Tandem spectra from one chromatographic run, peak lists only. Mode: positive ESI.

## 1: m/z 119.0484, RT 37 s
# mass | abundance
91.0523 | 30.96
92.0581 | 10.04
100.0752 | 10.88
119.0460 | 100.00

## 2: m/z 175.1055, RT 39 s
# mass | abundance
77.0030 | 6.10
83.0631 | 5.45
84.0827 | 5.88
88.0384 | 3.70
99.0787 | 5.45
112.1057 | 4.36
118.0848 | 62.94
129.1011 | 91.50
157.0970 | 37.26
158.0364 | 7.41
175.1079 | 100.00

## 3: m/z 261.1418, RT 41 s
# mass | abundance
84.0434 | 4.67
86.0950 | 89.40
120.0632 | 7.42
130.0493 | 4.81
130.0837 | 5.22
132.0591 | 4.12
132.1009 | 100.00
144.0984 | 5.63
147.0765 | 6.32
148.0591 | 8.51
155.1173 | 5.22
173.0113 | 4.39
195.0364 | 4.12
242.1482 | 5.63
261.1403 | 49.85

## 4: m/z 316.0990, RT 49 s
# mass | abundance
118.0861 | 15.14
157.1343 | 10.91
159.1487 | 100.00
160.1539 | 16.89
161.0767 | 10.56
175.1006 | 13.03
189.0088 | 16.19
221.1903 | 12.67
221.9822 | 14.44
240.9763 | 14.44
243.1187 | 16.19
255.0964 | 11.62
268.1357 | 11.26
297.1708 | 11.62
309.1589 | 11.26
314.1227 | 11.26
314.1547 | 10.91
314.1743 | 12.32

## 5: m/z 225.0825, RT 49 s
# mass | abundance
79.0540 | 7.55
110.0753 | 8.89
114.0462 | 8.36
123.0562 | 6.74
125.0725 | 7.01
126.0414 | 7.55
141.1054 | 7.28
144.0461 | 7.01
162.0527 | 100.00
165.0994 | 7.01
167.0572 | 7.01
171.0290 | 8.09
181.1329 | 8.62
206.0554 | 12.40
207.9660 | 9.16
209.1271 | 7.55
219.8756 | 7.01
225.0821 | 15.37

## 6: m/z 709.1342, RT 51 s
# mass | abundance
88.1125 | 11.58
540.0029 | 4.19
622.0281 | 100.00
623.0289 | 10.14
624.0403 | 4.58

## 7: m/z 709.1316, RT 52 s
# mass | abundance
88.1107 | 20.96
89.1128 | 4.35
373.9601 | 4.35
393.9729 | 4.97
558.0230 | 5.16
622.0267 | 100.00
623.0218 | 13.31

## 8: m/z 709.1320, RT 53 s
# mass | abundance
88.1109 | 22.49
540.0055 | 5.43
622.0298 | 100.00
623.0338 | 12.84

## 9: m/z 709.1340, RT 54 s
# mass | abundance
88.1112 | 17.70
393.9796 | 4.94
477.9901 | 6.04
540.0108 | 5.67
622.0295 | 100.00
623.0297 | 13.50

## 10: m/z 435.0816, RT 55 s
# mass | abundance
82.0370 | 7.08
152.9833 | 13.27
157.0958 | 7.97
162.0700 | 7.67
169.0993 | 17.99
170.9971 | 71.39
189.0057 | 64.89
207.0193 | 48.07
231.0361 | 8.56
243.0186 | 10.33
291.1606 | 7.67
302.0941 | 15.64
303.0348 | 100.00
304.0306 | 13.87
321.0470 | 60.16
322.0517 | 16.52
337.9873 | 8.56
407.0554 | 10.03

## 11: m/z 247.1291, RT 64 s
# mass | abundance
84.0434 | 24.32
85.0471 | 7.65
118.0844 | 100.00
119.0865 | 15.84
129.0139 | 8.74
130.0477 | 50.29
150.0560 | 7.92
158.0877 | 10.38
184.0952 | 25.15
185.1032 | 14.76
186.9928 | 8.47
187.1181 | 8.74
191.0903 | 7.65
201.1237 | 9.01
210.0835 | 9.84
230.1037 | 16.13
231.1073 | 7.92
245.1772 | 11.20

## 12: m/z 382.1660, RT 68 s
# mass | abundance
138.0248 | 9.64
174.0404 | 9.06
184.0304 | 56.10
202.0374 | 100.00
203.0401 | 14.17
217.0491 | 7.48
217.1570 | 8.66
220.0499 | 36.43
222.0574 | 6.30
270.7089 | 10.43
283.0942 | 63.57
284.0984 | 20.67
301.1054 | 30.71
302.1066 | 16.93
331.1860 | 7.09
332.2360 | 6.89
374.2196 | 7.28
380.1718 | 7.09

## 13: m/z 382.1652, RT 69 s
# mass | abundance
84.0832 | 9.61
156.0314 | 21.40
166.0864 | 17.55
173.1263 | 6.49
174.0478 | 10.10
184.0278 | 68.51
185.0283 | 10.58
202.0379 | 86.04
206.0131 | 7.93
217.1198 | 10.58
220.0492 | 53.86
222.0636 | 7.45
223.1555 | 7.45
250.0906 | 7.21
273.1182 | 10.82
283.0963 | 100.00
284.0994 | 22.84
301.1081 | 42.31

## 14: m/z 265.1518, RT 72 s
# mass | abundance
100.0744 | 14.99
120.0803 | 70.70
121.0840 | 8.07
166.0856 | 100.00
167.0884 | 9.67

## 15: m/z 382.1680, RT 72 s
# mass | abundance
120.0795 | 5.37
130.0519 | 5.37
138.0218 | 10.60
156.0318 | 6.92
174.0393 | 9.89
184.0272 | 22.88
185.0310 | 4.38
202.0401 | 52.98
203.0436 | 10.60
215.1076 | 6.64
220.0470 | 14.40
255.1025 | 4.66
275.0894 | 5.93
283.0979 | 100.00
284.0992 | 6.49
285.1043 | 4.66
301.1058 | 43.09
318.1541 | 4.52

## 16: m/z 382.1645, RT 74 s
# mass | abundance
118.0888 | 8.33
120.0809 | 12.35
138.0217 | 7.59
144.0679 | 5.21
165.0953 | 5.36
166.0874 | 5.36
184.0276 | 41.36
200.0917 | 6.40
202.0380 | 82.91
217.1335 | 11.31
219.1343 | 7.59
220.0513 | 17.86
237.0803 | 6.40
283.0960 | 100.00
284.1016 | 18.01
301.1058 | 13.54
302.1042 | 6.10
382.1656 | 6.25

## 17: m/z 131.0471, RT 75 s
# mass | abundance
77.0385 | 4.04
84.0427 | 4.04
84.9585 | 9.81
86.0951 | 10.97
102.0474 | 5.63
103.0529 | 100.00
131.0478 | 22.66

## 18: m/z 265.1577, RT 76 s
# mass | abundance
100.0747 | 13.94
120.0799 | 73.44
121.0836 | 7.21
166.0860 | 100.00
167.0891 | 11.69

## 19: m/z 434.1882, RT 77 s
# mass | abundance
81.0352 | 6.57
110.0668 | 8.57
112.0745 | 6.85
113.1179 | 7.14
116.0695 | 7.43
164.0687 | 10.28
169.0936 | 11.15
175.9638 | 8.57
183.1095 | 9.72
199.1088 | 8.57
217.1540 | 9.43
272.1490 | 9.72
290.1680 | 8.57
309.1948 | 10.00
316.1545 | 10.00
323.1557 | 8.00
347.1554 | 15.15
434.1865 | 100.00

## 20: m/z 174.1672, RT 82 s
# mass | abundance
86.0956 | 100.00
87.0979 | 13.28
114.0908 | 7.63
130.0805 | 5.93
131.1190 | 5.09
156.1364 | 91.54
157.0537 | 10.17
157.1411 | 9.04
165.0083 | 6.21

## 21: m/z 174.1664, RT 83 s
# mass | abundance
76.0768 | 11.49
86.0962 | 100.00
100.0740 | 18.24
113.9422 | 6.42
128.9829 | 8.45
130.0852 | 11.82
150.0136 | 9.12
151.9828 | 6.42
156.0283 | 10.47
156.0715 | 10.47
156.1378 | 91.22
157.0452 | 7.77
157.1396 | 9.46
158.0515 | 8.78
174.1667 | 65.54

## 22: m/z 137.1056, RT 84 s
# mass | abundance
92.0683 | 10.00
109.0671 | 5.15
118.9399 | 7.28
119.0472 | 16.66
122.0833 | 15.76
123.0837 | 9.70
134.0367 | 8.18
137.1068 | 100.00

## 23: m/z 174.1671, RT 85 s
# mass | abundance
86.0951 | 100.00
97.0266 | 7.63
100.0724 | 6.00
131.1215 | 5.00
156.1380 | 39.49
157.1398 | 14.25
174.1701 | 40.75

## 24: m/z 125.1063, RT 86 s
# mass | abundance
82.0499 | 5.26
84.9598 | 68.02
102.9698 | 10.32
116.0126 | 7.29
125.1071 | 100.00

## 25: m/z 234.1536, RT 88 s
# mass | abundance
75.0601 | 25.75
86.0978 | 7.30
101.0684 | 12.45
112.1081 | 7.73
124.1087 | 14.60
126.0928 | 10.30
132.0995 | 91.47
142.1229 | 15.03
148.9905 | 9.87
149.0656 | 7.73
169.0411 | 14.17
170.1344 | 22.76
187.1456 | 100.00
198.1610 | 8.16
215.0904 | 13.74
215.1387 | 19.31
223.1182 | 14.17
234.1510 | 15.03

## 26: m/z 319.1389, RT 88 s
# mass | abundance
122.0565 | 8.91
127.0368 | 6.23
131.0816 | 9.79
133.1006 | 10.39
144.0945 | 8.31
147.0716 | 16.32
175.1173 | 5.94
185.1375 | 6.23
197.1258 | 11.57
218.0909 | 7.71
221.0977 | 7.12
238.1140 | 7.71
271.1774 | 5.94
274.9044 | 7.71
277.8671 | 6.53
289.9529 | 8.31
314.0054 | 6.53
319.1341 | 100.00

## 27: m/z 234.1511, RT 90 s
# mass | abundance
84.0444 | 25.33
86.0933 | 47.48
87.1009 | 17.09
101.0723 | 18.36
129.1009 | 16.46
132.1010 | 91.82
158.0568 | 15.20
169.1310 | 31.03
170.0733 | 15.83
175.1191 | 20.90
181.1300 | 21.53
187.0576 | 16.46
187.1395 | 86.12
188.1504 | 32.92
189.0305 | 17.09
204.9916 | 17.73
215.1316 | 89.90
234.1550 | 100.00

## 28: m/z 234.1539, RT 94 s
# mass | abundance
86.0964 | 66.50
87.1010 | 8.31
100.1091 | 12.61
117.0706 | 6.70
132.1008 | 92.51
142.1207 | 20.64
153.9742 | 6.97
162.0694 | 7.78
171.9058 | 9.92
185.0572 | 8.04
187.1432 | 100.00
188.1429 | 8.04
189.1441 | 7.51
215.1409 | 57.11
217.1434 | 6.97
218.0829 | 9.39
232.1721 | 6.97
234.1523 | 34.32

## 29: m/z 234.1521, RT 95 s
# mass | abundance
84.0430 | 13.10
84.0768 | 7.48
86.0953 | 60.67
100.9876 | 7.48
106.8858 | 10.69
132.1016 | 100.00
133.1090 | 9.89
149.1193 | 10.16
156.0900 | 8.02
161.0429 | 8.02
170.1134 | 8.82
185.0584 | 9.62
187.1444 | 93.53
215.1397 | 78.58
215.9470 | 7.48
216.1398 | 9.62
232.0935 | 7.48
234.1517 | 64.67

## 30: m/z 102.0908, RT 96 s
# mass | abundance
100.0766 | 28.95
102.0893 | 100.00

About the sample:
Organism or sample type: Homo sapiens
Mass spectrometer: maXis
Study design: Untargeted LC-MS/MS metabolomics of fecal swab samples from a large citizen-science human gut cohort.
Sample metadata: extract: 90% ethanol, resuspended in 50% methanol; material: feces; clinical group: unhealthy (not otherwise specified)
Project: AmericanGut3K dataset
MassIVE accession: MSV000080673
